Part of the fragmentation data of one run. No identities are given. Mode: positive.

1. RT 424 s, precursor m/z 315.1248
# dominant (over 50%)
275.1538
# intermediate (15 to 50%)
105.0319 149.0606 257.1416 293.1646
# minor (up to 15%)
106.0368 106.0741 115.0088 131.9734 137.1288 147.1135 150.0586 156.9873 167.0238 191.8627 203.0602 227.1149 239.1347 255.1055 258.1460 276.1517 311.1741

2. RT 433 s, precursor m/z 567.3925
# dominant (over 50%)
303.1841
# intermediate (15 to 50%)
301.1681 321.1933
# minor (up to 15%)
149.0101 167.0242 265.1489 267.1690 283.1613 285.1717 288.0619 289.1702 302.1690 304.1889 323.2057 325.2294 339.2299 341.1953 344.2138 359.0246 359.2172 418.2910 547.3790

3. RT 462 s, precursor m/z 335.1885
# dominant (over 50%)
317.1798 335.1875
# intermediate (15 to 50%)
140.9830 318.1852
# minor (up to 15%)
99.9768 106.0380 112.9886 132.9910 146.9923 149.0099 154.9618 156.9775 157.0182 167.0114 172.9839 174.9906 189.0045 193.0014 201.0201 203.0525 227.0533 297.1365

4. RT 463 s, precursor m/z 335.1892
# dominant (over 50%)
317.1804 335.1878
# intermediate (15 to 50%)
149.0107 185.0125
# minor (up to 15%)
122.9739 132.9929 140.9850 146.9949 156.9787 165.0097 167.0213 170.9903 174.9927 176.9935 177.0198 179.0130 189.0051 201.0221 203.0221 243.0547 318.1794 333.1587

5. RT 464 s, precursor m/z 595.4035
# dominant (over 50%)
317.1782 335.1897
# intermediate (15 to 50%)
336.1924
# minor (up to 15%)
238.9942 267.0458 267.9035 273.0013 285.0350 309.2001 317.3515 318.1819 319.1896 323.1944 329.1939 332.8577 337.1620 347.1915 353.2129 443.1233 490.5396 571.3429 572.4348

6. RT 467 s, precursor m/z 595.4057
# dominant (over 50%)
317.1781 335.1871
# intermediate (15 to 50%)
318.1802 336.1948 337.1083
# minor (up to 15%)
95.1199 168.9755 171.9966 225.0997 227.9817 257.9054 264.2845 337.2311 341.1732 353.1955 354.9756 381.2227 396.0360 404.9615 479.5498 521.2850 551.1042

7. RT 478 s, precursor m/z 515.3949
# dominant (over 50%)
223.0491 313.2080 331.2163 350.2570 387.2459
# intermediate (15 to 50%)
112.0287 149.0097 167.0229 231.1428 332.2157 349.2220 350.7563 405.2535
# minor (up to 15%)
109.0992 224.0502 239.2363 240.1501 295.1996 313.2686 359.2709 388.2439 406.2573

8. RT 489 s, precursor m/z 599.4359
# dominant (over 50%)
337.2051
# intermediate (15 to 50%)
319.1920 355.2159
# minor (up to 15%)
320.1978 321.2285 338.2068 339.2414 356.2223 513.0435

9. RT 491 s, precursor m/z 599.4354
# dominant (over 50%)
337.2065
# intermediate (15 to 50%)
319.1954 338.2100 355.2160
# minor (up to 15%)
320.1946 321.2260 339.1931 356.2181 360.2233

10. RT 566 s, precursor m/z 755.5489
# dominant (over 50%)
184.0733
# minor (up to 15%)
86.1047 117.0850 124.9995 149.1333 233.1788 266.2752 285.8182 331.2068 389.2583 389.2981 447.2974 505.3419 563.3810 564.3787 570.5261 613.5099 617.5158 621.4227 669.3389 679.4686 737.5371

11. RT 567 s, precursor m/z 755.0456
# dominant (over 50%)
184.0744
# minor (up to 15%)
117.0696 190.9044 205.1945 227.1295 233.1759 256.1603 364.2665 367.3431 387.2415 389.2521 390.2484 419.0529 447.2828 448.2831 505.3332 561.3849 570.5150 617.5089 621.4084 622.4088 737.4886

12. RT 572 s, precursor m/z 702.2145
# dominant (over 50%)
299.0632 355.0694 359.0294
# intermediate (15 to 50%)
184.0734 223.0672 225.0423 281.0501 285.0099 341.0180 356.0700 357.0645 360.0260 371.1027 372.1039 429.0939 430.0858
# minor (up to 15%)
167.0583 287.0105 300.0688 342.0131 415.0482 698.9394

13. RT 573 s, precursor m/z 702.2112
# dominant (over 50%)
299.0628 355.0710 359.0277
# intermediate (15 to 50%)
167.0562 184.0728 223.0648 225.0452 285.0107 356.0688 357.0665 429.0865
# minor (up to 15%)
224.0686 267.0001 281.0537 286.0093 300.0629 301.0583 303.0211 341.0174 373.0795 431.0854 445.1228

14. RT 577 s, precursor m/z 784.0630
# dominant (over 50%)
184.0739
# minor (up to 15%)
117.0901 125.0018 175.1371 185.0718 186.1219 233.1711 313.1980 445.2796 447.2863 503.3124 505.3309 563.3622 601.5213 617.5337 621.4078 622.4100 679.4544 737.5024

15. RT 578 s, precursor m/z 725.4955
# dominant (over 50%)
184.0767 417.2476 475.2904 533.3222 591.3688 704.9621
# intermediate (15 to 50%)
115.0740 115.1165 117.0885 176.1391 190.9020 287.0309 361.2813 364.2568 399.2364 453.2986 478.5493 491.1528 551.3345 649.4211 675.4915 707.4545

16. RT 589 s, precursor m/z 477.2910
# dominant (over 50%)
253.0437 309.0998
# intermediate (15 to 50%)
117.9589 123.1188 140.9879 171.0127 182.1876 212.1703 228.2241 247.2466 251.0495 254.0461 256.2637 277.2192 294.8122 299.0649 307.1148 310.1105 377.1845 477.2912

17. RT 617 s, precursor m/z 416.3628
# dominant (over 50%)
151.0762
# intermediate (15 to 50%)
150.0657 416.3606
# minor (up to 15%)
106.0747 107.0495 152.0758 153.9352 162.0616 191.1060 205.0447 205.1239 291.9949 371.2361

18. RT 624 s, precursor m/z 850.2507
# dominant (over 50%)
355.0716
# intermediate (15 to 50%)
223.0644 285.0062 299.0626 356.0720 357.0692 359.0310 371.1032 429.0874
# minor (up to 15%)
224.0679 225.0472 226.0437 239.0968 281.0529 297.0905 300.0629 303.0232 341.0194 360.0328 372.1009 430.0926 445.1191

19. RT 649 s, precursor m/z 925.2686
# dominant (over 50%)
355.0690 359.0266 371.1004
# intermediate (15 to 50%)
223.0632 299.0619 356.0743 357.0709 372.0995 373.0826 429.0878 430.0909 445.1143 922.0038
# minor (up to 15%)
149.0463 239.0959 281.0483 297.0840 300.0695 301.0592 358.0670 360.0282 361.0272

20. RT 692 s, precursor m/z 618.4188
# dominant (over 50%)
334.9545 455.9870 477.9913 540.0014
# intermediate (15 to 50%)
97.0994 167.0120 219.2118 289.9652 291.2353 291.9997 297.2730 351.0245 397.0836 558.0190

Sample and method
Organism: Homo sapiens
Acquired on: maXis
Study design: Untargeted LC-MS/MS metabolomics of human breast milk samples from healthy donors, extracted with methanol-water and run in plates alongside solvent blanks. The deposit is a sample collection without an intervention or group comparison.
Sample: extract: methanol-water (4:1); material: breast milk; clinical group: healthy; method: positive ESI, C18 RP-UPLC, maXis Impact, 5 uL injection
